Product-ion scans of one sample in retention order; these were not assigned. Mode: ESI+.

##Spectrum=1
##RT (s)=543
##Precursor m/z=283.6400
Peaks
55.055  0.078
56.965  0.109
79.054  0.031
81.070  0.034
91.055  0.041
93.069  0.040
95.085  0.069
105.070  0.082
107.085  0.043
119.085  0.052
133.065  0.036
133.100  0.040
138.991  0.037
153.018  0.083
175.028  0.051
193.038  0.171
242.057  1.000
243.060  0.103
270.052  0.226

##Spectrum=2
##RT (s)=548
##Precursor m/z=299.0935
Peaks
55.054  0.132
56.965  0.138
67.054  0.096
81.069  0.117
91.054  0.263
93.070  0.124
95.048  0.084
95.085  0.180
105.070  0.135
121.029  0.323
128.062  0.090
136.015  0.083
145.101  0.135
157.103  0.096
159.117  0.103
169.101  0.083
193.012  0.115
197.029  0.123
212.046  0.107
213.054  0.115
229.049  0.238
230.055  0.086
257.043  0.097
258.051  0.563
259.055  0.117
285.039  1.000
285.998  0.222
286.045  0.936

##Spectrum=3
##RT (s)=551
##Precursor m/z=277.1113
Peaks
69.070  0.095
82.041  0.034
109.028  0.047
110.036  0.077
120.020  0.031
138.031  0.080
166.026  0.119
194.021  1.000
195.024  0.148
209.044  0.126

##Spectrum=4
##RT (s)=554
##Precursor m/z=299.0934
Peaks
55.054  0.554
56.965  0.378
81.033  0.604
81.070  0.334
84.959  0.333
91.054  0.632
93.071  0.562
95.049  0.328
95.085  0.626
105.070  1.000
107.085  0.630
111.081  0.283
117.070  0.312
119.086  0.869
121.101  0.307
131.085  0.452
133.101  0.417
138.991  0.346
143.085  0.357
145.100  0.449
147.080  0.349
157.102  0.306
159.117  0.329
193.038  0.391
194.949  0.314
258.052  0.554
285.039  0.725
286.047  0.539

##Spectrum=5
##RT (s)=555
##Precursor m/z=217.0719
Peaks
55.055  0.282
56.965  1.000
59.049  0.413
67.054  0.363
69.070  0.274
74.931  0.281
79.054  0.316
81.070  0.209
91.054  0.802
93.070  0.250
105.070  0.991
117.070  0.239
119.085  0.405
120.020  0.208
128.062  0.205
129.070  0.222
131.085  0.369
133.101  0.258
134.012  0.260
137.023  0.222
142.077  0.178
143.086  0.229
145.100  0.256
146.934  0.228
152.022  0.344
165.018  0.297
169.026  0.228
193.013  0.636

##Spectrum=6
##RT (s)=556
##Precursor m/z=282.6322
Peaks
55.055  0.496
56.965  0.630
57.070  0.183
67.054  0.188
69.070  0.264
79.054  0.296
81.070  0.261
83.049  0.208
84.960  0.327
91.054  0.409
93.070  0.442
95.085  0.282
105.069  0.447
107.085  0.292
117.069  0.219
119.085  0.356
131.085  0.279
133.101  0.212
138.991  0.444
142.076  0.169
145.100  0.282
153.006  0.195
157.018  0.193
157.101  0.170
159.118  0.196
175.028  0.320
193.038  1.000
210.920  0.191

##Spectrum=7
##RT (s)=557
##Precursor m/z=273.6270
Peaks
55.054  0.238
56.965  0.586
67.054  0.077
69.070  0.083
79.054  0.093
81.070  0.141
91.054  0.214
93.070  0.177
95.085  0.104
105.069  0.308
107.085  0.141
110.975  0.078
117.070  0.100
119.085  0.211
131.085  0.109
133.101  0.100
138.992  0.087
139.007  0.079
145.101  0.130
146.997  0.079
157.017  0.176
165.007  0.100
166.026  0.093
175.028  0.310
193.038  0.833
194.021  1.000
195.053  0.155
209.044  0.096

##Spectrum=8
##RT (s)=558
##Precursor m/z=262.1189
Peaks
55.054  0.169
56.965  0.342
59.049  0.108
81.070  0.136
84.960  0.408
91.054  0.235
93.070  0.129
95.085  0.173
105.069  0.381
107.085  0.102
117.070  0.111
119.086  0.187
120.981  0.101
121.101  0.111
122.036  0.217
133.028  1.000
133.101  0.137
134.033  0.118
137.060  0.407
138.991  0.461
145.102  0.141
150.032  0.213
152.022  0.099
159.117  0.092
178.026  0.891
181.038  0.089
193.039  0.234
193.049  0.598

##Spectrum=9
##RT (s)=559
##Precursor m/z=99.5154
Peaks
55.935  0.111
56.965  1.000
57.935  0.251
59.930  0.112
62.989  0.057
74.976  0.038
88.023  0.060
92.986  0.102

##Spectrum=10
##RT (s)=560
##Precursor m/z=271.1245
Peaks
55.055  0.265
56.965  0.585
67.055  0.085
79.055  0.129
81.070  0.165
83.049  0.120
84.960  0.121
91.054  0.237
93.070  0.191
95.086  0.147
98.975  0.092
105.070  0.337
107.086  0.173
117.070  0.122
119.086  0.157
128.985  0.077
129.070  0.126
131.085  0.110
133.101  0.174
138.991  0.166
139.006  0.090
143.085  0.090
145.100  0.139
157.017  0.116
157.101  0.109
165.007  0.145
175.028  0.335
193.039  1.000

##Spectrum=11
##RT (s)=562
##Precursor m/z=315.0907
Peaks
108.057  0.074
135.044  0.109
201.054  0.042
213.054  0.034
229.049  0.396
230.053  0.057
243.065  0.040
257.044  0.590
258.048  0.109
271.060  0.051
272.068  0.206
273.071  0.040
284.031  0.044
285.039  0.825
286.043  0.165
299.055  0.645
300.062  1.000
301.066  0.218

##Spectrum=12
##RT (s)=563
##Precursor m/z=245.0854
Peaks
55.935  0.506
56.965  0.363
65.039  0.519
67.054  0.807
84.960  0.299
116.972  0.256
121.028  0.631
123.044  0.862
133.028  0.850
134.035  0.306
135.043  0.361
138.991  0.540
145.064  0.308
148.961  0.766
149.023  0.844
151.039  0.244
156.025  0.309
161.018  0.749
167.017  0.289
170.023  0.278
173.997  0.240
175.016  1.000
179.034  0.804
182.022  0.291
184.021  0.386
201.053  0.520
228.043  0.372
243.064  0.254

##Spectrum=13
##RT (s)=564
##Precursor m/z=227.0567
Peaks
55.055  0.229
55.934  0.292
56.965  0.707
67.054  0.217
79.053  0.179
84.959  0.232
91.054  0.171
105.070  0.173
110.997  0.195
116.972  0.198
121.028  0.331
135.044  0.325
138.991  0.398
142.028  0.186
147.020  0.619
148.962  0.243
155.050  0.208
156.025  0.527
161.018  1.000
162.007  0.301
162.026  0.243
167.017  0.291
167.026  0.191
170.022  0.337
175.014  0.871
182.023  0.430
183.044  0.159
184.021  0.192

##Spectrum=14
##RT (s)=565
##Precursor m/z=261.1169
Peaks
55.055  0.252
56.965  0.333
67.054  0.210
79.054  0.174
84.959  0.511
91.054  0.495
102.969  0.178
105.070  0.631
107.086  0.186
109.101  0.194
119.086  0.287
120.980  0.237
121.102  0.222
122.035  0.196
133.028  0.620
133.101  0.192
135.043  0.176
137.059  0.226
138.991  1.000
147.117  0.175
161.017  0.353
165.089  0.226
167.017  0.188
175.015  0.992
178.025  0.609
182.024  0.402
184.021  0.300
193.049  0.435

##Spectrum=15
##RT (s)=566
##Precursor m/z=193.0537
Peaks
45.034  0.132
53.039  0.250
55.054  0.126
56.965  0.807
64.928  0.610
74.931  0.671
76.929  0.275
79.054  0.308
81.034  0.130
91.054  0.456
97.991  0.339
98.096  0.127
100.948  0.219
105.069  0.221
107.048  1.000
107.087  0.155
108.904  0.149
115.052  0.137
116.001  0.137
117.069  0.162
123.965  0.413
128.964  0.210
134.012  0.325
135.042  0.330
146.973  0.150
150.029  0.132
151.029  0.135
152.023  0.428

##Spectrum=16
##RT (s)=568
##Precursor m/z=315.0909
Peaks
108.057  0.040
121.028  0.084
135.044  0.069
201.054  0.041
213.055  0.037
229.049  0.319
230.053  0.048
243.065  0.050
257.044  0.597
258.047  0.105
271.059  0.173
272.068  0.253
273.071  0.042
285.039  0.551
286.043  0.119
299.055  0.650
300.062  1.000
301.066  0.207
302.068  0.031

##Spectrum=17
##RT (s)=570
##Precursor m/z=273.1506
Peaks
55.054  0.273
56.965  0.775
67.054  0.156
69.070  0.106
79.054  0.189
81.070  0.184
83.050  0.080
91.054  0.327
93.070  0.246
95.086  0.137
105.070  0.448
107.085  0.203
117.070  0.091
119.085  0.296
121.101  0.103
129.070  0.103
131.085  0.168
133.101  0.132
139.006  0.077
143.085  0.088
145.101  0.161
149.012  0.107
155.085  0.081
157.017  0.171
167.023  0.129
175.028  0.312
193.038  1.000
194.021  0.120

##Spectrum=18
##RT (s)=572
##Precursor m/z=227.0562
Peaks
55.054  0.260
55.934  0.122
56.965  0.403
67.054  0.175
79.054  0.130
81.070  0.155
84.960  0.626
91.054  0.317
95.085  0.130
97.991  0.121
102.969  0.129
105.070  0.185
116.971  0.212
120.981  0.231
126.968  0.128
134.011  0.105
138.991  1.000
145.031  0.178
148.961  0.191
150.957  0.163
152.023  0.249
159.028  0.142
168.034  0.201
173.025  0.150
182.032  0.452
183.031  0.114
184.099  0.172
187.038  0.103

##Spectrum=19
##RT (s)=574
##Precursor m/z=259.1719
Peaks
55.055  0.370
56.965  0.551
67.054  0.362
69.070  0.198
79.054  0.358
81.070  0.295
84.959  0.351
91.054  0.548
93.071  0.338
105.070  1.000
107.086  0.339
117.070  0.215
119.086  0.424
121.101  0.256
129.070  0.246
131.086  0.286
138.992  0.548
143.085  0.216
145.101  0.257
148.962  0.387
157.102  0.226
159.116  0.187
167.073  0.272
175.005  0.333
176.023  0.252
189.002  0.227
190.020  0.291
193.038  0.297

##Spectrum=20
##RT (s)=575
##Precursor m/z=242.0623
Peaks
55.054  0.358
56.965  1.000
57.070  0.173
60.045  0.167
67.055  0.281
71.952  0.157
79.054  0.220
84.960  0.640
91.054  0.404
93.070  0.210
97.991  0.290
105.070  0.258
116.002  0.173
119.085  0.198
120.981  0.305
133.101  0.157
133.975  0.181
134.012  0.249
138.991  0.876
151.983  0.258
152.023  0.252
155.982  0.160
162.025  0.292
169.015  0.194
176.024  0.388
181.016  0.188
182.031  0.268
190.019  0.233

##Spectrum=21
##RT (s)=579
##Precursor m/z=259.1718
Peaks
55.055  0.352
56.965  1.000
67.054  0.224
79.055  0.357
81.070  0.293
84.959  0.500
91.054  0.676
93.070  0.409
95.085  0.339
97.991  0.195
105.070  0.789
107.086  0.342
117.070  0.256
119.085  0.597
121.101  0.174
129.070  0.291
131.085  0.254
133.101  0.354
134.012  0.208
138.991  0.818
143.085  0.305
145.102  0.231
157.101  0.188
159.117  0.214
167.072  0.199
175.027  0.198
193.038  0.348
210.922  0.255

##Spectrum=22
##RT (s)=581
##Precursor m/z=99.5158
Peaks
55.934  0.075
56.965  1.000
57.935  0.429
59.930  0.181
61.928  0.044
71.952  0.080
74.975  0.034
86.992  0.032
88.023  0.032
92.987  0.063
93.956  0.091
95.951  0.031
97.011  0.041
97.015  0.038

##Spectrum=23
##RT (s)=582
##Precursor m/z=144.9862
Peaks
56.050  0.045
56.965  0.146
62.929  1.000
64.927  0.426
71.952  0.068
98.950  0.250
99.091  0.038
100.948  0.111
121.966  0.071
123.964  0.032
125.984  0.036
138.991  0.047

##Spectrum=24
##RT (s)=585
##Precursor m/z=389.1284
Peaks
105.070  0.050
119.085  0.035
165.054  0.034
285.077  0.084
297.076  0.136
299.091  0.046
313.070  0.428
314.074  0.086
316.057  0.065
325.070  0.161
326.076  0.049
327.049  0.117
327.085  0.066
328.093  0.074
331.081  1.000
332.084  0.172
341.064  0.156
342.070  0.044
343.080  0.084
345.095  0.047
355.086  0.081
356.089  0.222
357.093  0.053
359.076  0.300
360.080  0.082
373.091  0.364
374.096  0.128
389.123  0.090

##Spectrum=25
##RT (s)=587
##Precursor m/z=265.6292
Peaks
55.055  0.634
56.965  1.000
59.049  0.346
67.055  0.239
79.054  0.212
81.070  0.414
83.049  0.154
91.054  0.654
93.070  0.348
95.086  0.300
105.070  0.580
107.087  0.301
110.997  0.195
117.070  0.332
119.085  0.469
121.102  0.162
131.085  0.308
133.101  0.267
138.991  0.292
143.085  0.299
145.101  0.210
175.028  0.149
181.038  0.152
192.032  0.137
192.912  0.152
193.037  0.324
210.920  0.498
228.932  0.154

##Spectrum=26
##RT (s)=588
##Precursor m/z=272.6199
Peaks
55.054  0.623
56.965  0.873
58.066  0.155
58.961  0.232
67.054  0.256
79.054  0.306
81.034  0.193
81.070  0.442
91.054  0.682
93.070  0.488
95.086  0.357
105.070  1.000
107.086  0.522
110.997  0.170
117.069  0.273
119.086  0.799
121.101  0.182
129.070  0.337
131.086  0.333
133.101  0.345
143.085  0.337
145.101  0.264
152.022  0.283
161.133  0.275
175.028  0.205
180.081  0.259
193.038  0.471
195.053  0.247

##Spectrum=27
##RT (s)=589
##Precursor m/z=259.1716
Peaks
53.039  0.260
55.055  0.401
56.965  1.000
67.054  0.264
79.054  0.242
81.033  0.608
81.070  0.327
84.960  0.276
91.054  0.690
93.070  0.228
95.085  0.269
105.070  0.901
107.086  0.275
115.054  0.299
116.972  0.211
117.069  0.333
119.086  0.508
128.061  0.279
129.069  0.322
131.086  0.461
133.100  0.325
138.991  0.409
142.077  0.300
143.085  0.346
145.101  0.273
148.961  0.234
181.038  0.367
193.038  0.308

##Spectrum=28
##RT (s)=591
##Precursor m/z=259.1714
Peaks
55.055  0.415
56.965  1.000
67.054  0.230
69.070  0.256
79.054  0.222
81.069  0.344
84.960  0.534
91.054  0.585
93.070  0.433
95.085  0.385
97.991  0.203
105.070  0.694
107.085  0.230
117.070  0.308
119.085  0.633
129.069  0.268
131.084  0.315
133.101  0.234
138.991  0.896
141.071  0.231
142.079  0.245
143.084  0.234
145.101  0.349
153.006  0.252
181.039  0.202
192.912  0.227
193.039  0.780
210.922  0.320

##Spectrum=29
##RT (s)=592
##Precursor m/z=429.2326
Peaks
55.055  1.000
69.069  0.162
81.069  0.162
83.049  0.547
91.054  0.191
95.084  0.234
97.064  0.157
101.060  0.234
105.069  0.424
107.085  0.376
109.100  0.321
117.070  0.233
119.085  0.245
121.101  0.151
133.102  0.173
135.116  0.160
145.100  0.378
147.118  0.173
159.116  0.216
165.091  0.238
173.131  0.173
185.133  0.206
187.148  0.204
201.164  0.336
311.151  0.225
313.149  0.277
314.075  0.195
329.103  0.212

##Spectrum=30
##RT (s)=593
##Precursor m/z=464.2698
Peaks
55.054  0.493
81.071  0.238
83.049  0.902
93.070  0.371
95.085  0.368
101.060  1.000
105.068  0.283
107.085  0.413
109.100  0.322
119.086  0.345
121.101  0.264
131.085  0.214
133.100  0.610
145.101  0.433
147.117  0.236
157.100  0.238
159.116  0.290
171.137  0.196
173.132  0.216
185.131  0.279
187.147  0.318
193.038  0.216
197.129  0.195
201.163  0.222
327.164  0.207
345.173  0.287
363.184  0.333
407.168  0.193

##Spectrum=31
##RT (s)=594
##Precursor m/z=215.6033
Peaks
55.054  0.212
56.965  0.538
69.070  0.164
74.931  0.435
76.928  0.187
79.054  0.369
81.069  0.203
84.959  0.193
91.054  1.000
92.904  0.293
93.070  0.223
97.991  0.386
103.054  0.158
105.070  0.751
107.085  0.241
116.001  0.224
119.085  0.328
128.062  0.162
128.924  0.160
129.069  0.282
131.086  0.230
134.011  0.184
138.992  0.221
141.071  0.158
144.935  0.175
146.934  0.580
148.961  0.183
152.023  0.527

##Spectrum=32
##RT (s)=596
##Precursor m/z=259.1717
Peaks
55.054  0.459
56.965  1.000
58.066  0.403
79.054  0.313
81.070  0.221
83.050  0.200
84.960  0.300
91.054  0.464
93.070  0.437
95.086  0.219
97.991  0.142
105.069  0.836
107.086  0.244
117.070  0.275
119.085  0.454
120.980  0.171
129.069  0.181
131.086  0.317
138.991  0.637
143.085  0.190
152.022  0.179
159.116  0.158
163.028  0.159
167.074  0.236
177.061  0.193
181.037  0.303
193.039  0.300
210.922  0.210

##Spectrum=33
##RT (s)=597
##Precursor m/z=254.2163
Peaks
55.054  0.306
56.965  0.087
67.054  0.291
69.034  0.095
69.070  0.316
71.049  0.120
77.039  0.063
79.054  0.553
81.070  0.519
91.054  0.472
93.070  1.000
94.073  0.074
95.085  0.358
105.070  0.749
106.074  0.060
107.085  0.565
109.101  0.166
111.080  0.107
117.070  0.126
119.086  0.735
120.089  0.064
121.101  0.667
122.105  0.079
131.085  0.121
133.101  0.155
145.101  0.166
159.117  0.188
161.132  0.168

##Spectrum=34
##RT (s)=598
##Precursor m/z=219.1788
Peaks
53.039  0.122
55.054  0.360
56.965  0.280
67.054  0.199
69.070  0.192
79.054  0.424
81.070  0.371
91.054  0.741
93.070  0.464
95.086  0.233
103.054  0.125
105.070  1.000
106.073  0.131
107.085  0.166
115.054  0.101
117.070  0.225
119.085  0.521
121.102  0.194
129.069  0.175
130.078  0.096
131.086  0.156
133.101  0.202
134.012  0.105
137.095  0.159
145.101  0.162
152.022  0.133
163.112  0.185
189.127  0.102

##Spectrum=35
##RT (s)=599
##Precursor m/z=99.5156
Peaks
55.017  0.045
55.935  0.056
56.965  1.000
57.935  0.784
58.029  0.053
59.061  0.034
59.930  0.407
61.926  0.041
62.990  0.072
74.976  0.047
89.962  0.034
92.985  0.074
93.956  0.091
95.951  0.038

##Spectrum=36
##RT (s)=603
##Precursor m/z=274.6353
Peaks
55.054  0.152
56.965  0.201
58.960  0.047
67.054  0.068
69.070  0.063
79.054  0.073
81.070  0.081
83.049  0.056
91.054  0.128
93.070  0.119
95.085  0.075
105.070  0.183
107.085  0.100
119.085  0.117
129.070  0.059
131.086  0.080
133.101  0.080
138.031  0.092
138.992  0.048
143.085  0.060
145.101  0.081
159.116  0.052
166.026  0.108
175.028  0.049
180.081  0.057
193.038  0.136
194.021  1.000
209.046  0.090

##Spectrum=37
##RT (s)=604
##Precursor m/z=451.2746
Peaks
55.054  0.333
81.070  0.537
83.049  0.678
93.070  0.646
95.085  0.739
101.060  0.755
105.070  0.631
107.085  1.000
109.101  0.715
111.080  0.667
119.085  0.720
121.101  0.930
131.085  0.454
133.101  0.830
135.117  0.349
145.101  0.778
147.117  0.819
149.133  0.564
157.101  0.453
159.117  0.525
161.132  0.526
171.117  0.353
173.132  0.430
175.148  0.400
211.148  0.454
257.154  0.632
275.165  0.334
293.174  0.639

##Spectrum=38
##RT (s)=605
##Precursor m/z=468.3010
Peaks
55.054  0.185
81.070  0.104
83.049  0.188
93.070  0.106
95.086  0.129
101.060  1.000
105.070  0.097
107.086  0.144
109.101  0.108
111.081  0.139
119.085  0.107
121.101  0.174
133.101  0.131
145.101  0.097
147.117  0.136
149.133  0.130
157.017  0.090
175.028  0.126
175.149  0.081
193.039  0.260
211.148  0.104
257.154  0.175
275.164  0.111
293.175  0.231
333.205  0.081
345.174  0.108
363.184  0.109
445.226  0.107

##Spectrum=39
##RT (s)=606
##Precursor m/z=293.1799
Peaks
55.055  0.543
56.965  0.354
67.054  0.329
69.070  0.209
79.054  0.671
81.070  0.563
91.054  0.886
93.070  1.000
95.085  0.523
105.070  0.942
107.086  0.885
109.101  0.175
117.070  0.279
119.085  0.644
121.101  0.209
131.086  0.438
133.101  0.379
143.085  0.204
145.101  0.398
147.117  0.197
155.086  0.253
159.116  0.223
169.101  0.175
175.028  0.199
190.026  0.183
193.038  0.537
207.029  0.236
208.036  0.169

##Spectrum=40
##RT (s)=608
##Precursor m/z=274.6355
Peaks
55.054  0.171
56.965  0.246
67.054  0.057
69.070  0.085
79.054  0.074
81.070  0.105
83.049  0.119
91.054  0.170
93.070  0.108
95.086  0.123
105.070  0.203
107.086  0.109
109.028  0.059
117.069  0.057
119.085  0.132
129.069  0.060
131.086  0.079
133.101  0.065
138.030  0.075
143.085  0.059
157.017  0.056
166.026  0.080
175.028  0.083
177.060  0.076
180.081  0.061
193.038  0.286
194.021  1.000
209.044  0.092

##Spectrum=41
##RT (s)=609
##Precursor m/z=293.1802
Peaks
69.070  0.120
78.046  0.043
91.054  0.032
93.070  0.034
105.070  0.034
106.041  0.054
107.049  0.037
134.036  0.168
135.043  0.049
152.046  0.031
161.023  0.079
162.031  0.584
163.038  0.145
165.018  0.108
177.018  0.085
179.034  0.517
180.038  0.073
190.026  0.795
191.031  0.153
193.013  0.204
194.020  0.102
205.013  0.133
207.029  1.000
208.036  0.743
209.040  0.109
223.024  0.030
223.060  0.256
224.064  0.044

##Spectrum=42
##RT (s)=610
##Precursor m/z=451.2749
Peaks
55.054  0.458
81.070  0.630
83.049  1.000
93.070  0.604
95.085  0.822
101.060  0.583
105.069  0.814
107.085  0.942
109.101  0.533
111.044  0.371
111.080  0.597
119.085  0.700
121.101  0.787
131.085  0.450
133.101  0.785
135.117  0.327
143.085  0.428
145.101  0.787
147.117  0.833
149.132  0.473
157.101  0.536
159.116  0.804
171.117  0.459
173.133  0.445
175.148  0.317
211.148  0.505
257.153  0.538
293.174  0.475

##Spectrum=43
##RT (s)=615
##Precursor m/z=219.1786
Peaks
53.039  0.144
55.054  0.395
56.965  0.269
67.054  0.526
69.070  0.161
79.054  0.294
81.070  0.302
91.054  0.853
93.070  0.361
95.085  0.594
105.070  1.000
107.086  0.300
109.101  0.112
117.070  0.185
119.085  0.530
121.065  0.139
121.102  0.155
128.062  0.113
129.069  0.130
131.085  0.225
133.101  0.251
137.096  0.211
142.077  0.129
143.085  0.166
145.102  0.160
149.096  0.124
161.096  0.117
163.112  0.192

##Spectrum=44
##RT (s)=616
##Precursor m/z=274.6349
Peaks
55.054  0.293
56.965  0.144
67.054  0.142
69.070  0.103
77.039  0.069
79.054  0.361
81.070  0.174
91.054  0.358
93.070  0.419
95.085  0.151
105.070  0.328
107.086  0.187
109.102  0.070
117.069  0.089
119.085  0.227
121.101  0.089
129.070  0.063
131.085  0.139
133.101  0.071
138.031  0.097
143.086  0.097
145.101  0.115
147.116  0.066
166.026  0.102
180.080  0.131
193.038  0.174
194.021  1.000
209.044  0.099

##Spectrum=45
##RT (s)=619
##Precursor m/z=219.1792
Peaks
55.054  0.278
56.965  0.410
67.054  0.243
69.070  0.167
77.038  0.076
79.054  0.261
81.070  0.268
91.054  0.710
93.070  0.357
95.085  0.292
103.054  0.073
105.070  1.000
106.074  0.076
107.085  0.205
115.054  0.105
117.070  0.194
119.085  0.418
121.101  0.173
129.070  0.138
130.078  0.065
131.085  0.291
133.101  0.219
142.077  0.065
143.086  0.103
145.101  0.175
147.116  0.065
159.116  0.159
161.095  0.077

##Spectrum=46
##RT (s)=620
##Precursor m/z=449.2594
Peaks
55.054  0.674
81.070  0.354
83.049  1.000
93.070  0.258
95.086  0.368
97.065  0.288
105.070  0.328
107.085  0.467
109.101  0.170
119.085  0.348
121.101  0.278
131.086  0.242
133.101  0.262
143.086  0.191
145.101  0.476
147.117  0.364
157.101  0.223
159.117  0.333
171.117  0.246
173.132  0.242
183.117  0.230
185.132  0.162
189.091  0.178
191.106  0.153
197.133  0.203
215.107  0.155
217.123  0.162
229.122  0.160

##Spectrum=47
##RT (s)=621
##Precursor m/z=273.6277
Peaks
55.054  0.431
56.965  0.851
67.054  0.333
79.054  0.521
81.070  0.462
91.054  0.627
93.070  0.594
95.085  0.350
105.070  1.000
107.085  0.491
117.069  0.344
119.085  0.672
129.070  0.203
131.085  0.439
133.101  0.270
143.085  0.293
145.017  0.191
145.102  0.330
147.117  0.235
157.101  0.328
159.117  0.223
167.073  0.253
171.116  0.199
180.081  0.502
181.038  0.287
189.007  0.196
193.038  0.516
194.021  0.638

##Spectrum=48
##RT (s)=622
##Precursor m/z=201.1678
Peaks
55.055  0.157
56.965  1.000
67.054  0.153
79.054  0.170
81.070  0.158
84.960  0.415
91.054  0.568
92.986  0.103
93.071  0.143
95.086  0.117
103.055  0.132
105.070  0.815
115.054  0.183
116.062  0.116
117.070  0.299
119.086  0.239
120.981  0.144
125.984  0.135
128.062  0.177
129.070  0.480
130.077  0.206
131.085  0.325
132.959  0.129
138.991  0.648
142.077  0.110
143.085  0.150
144.094  0.121
145.101  0.189

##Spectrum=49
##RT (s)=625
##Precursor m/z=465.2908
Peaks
55.054  0.482
83.049  1.000
93.070  0.145
95.085  0.265
101.060  0.145
105.070  0.151
107.086  0.220
119.085  0.215
121.101  0.192
131.086  0.147
133.101  0.194
145.101  0.248
147.116  0.190
157.101  0.144
159.117  0.257
161.132  0.261
169.101  0.147
171.116  0.150
173.132  0.139
183.116  0.163
185.133  0.138
187.148  0.155
197.132  0.183
213.164  0.173
239.179  0.168
243.173  0.130
255.173  0.127
273.185  0.185

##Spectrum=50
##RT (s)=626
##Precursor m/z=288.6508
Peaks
55.055  0.289
56.965  0.543
67.054  0.150
69.070  0.124
79.054  0.153
81.070  0.202
83.049  0.113
91.054  0.328
93.070  0.337
95.086  0.287
105.070  0.464
107.086  0.251
117.070  0.104
119.085  0.313
121.101  0.177
129.069  0.146
131.085  0.208
133.101  0.229
139.007  0.126
143.085  0.166
145.102  0.265
147.117  0.127
157.016  0.150
157.102  0.147
165.007  0.121
175.028  0.324
180.080  0.217
193.038  1.000

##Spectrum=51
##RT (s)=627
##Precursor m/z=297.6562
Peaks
55.055  0.284
56.965  0.302
67.054  0.193
79.054  0.232
81.033  0.185
81.070  0.404
91.054  0.338
93.070  0.476
95.049  0.225
95.086  0.189
105.070  0.522
107.086  0.258
109.101  0.208
117.070  0.199
119.085  0.427
121.101  0.174
129.070  0.186
131.086  0.292
133.101  0.280
145.101  0.363
147.081  0.311
147.117  0.170
157.101  0.176
159.117  0.198
169.101  0.161
175.028  0.208
193.039  1.000
256.073  0.406

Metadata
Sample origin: Psiadia dentata
Preparation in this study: Leaves dried, ASE extraction with ethyl acetate, fractionated into isohexane and methanol fractions; UHPLC-DAD-ESI-QTOF-MS/MS, positive mode, MS2 at 20 and 40 eV collision energy.
Method: MS/MS collision energy 40 eV, positive mode
Material: leaves
Title: LC-MS/MS analysis of Psiadia dentata from Reunion Island
Tags: Psiadia, dentata, Reunion
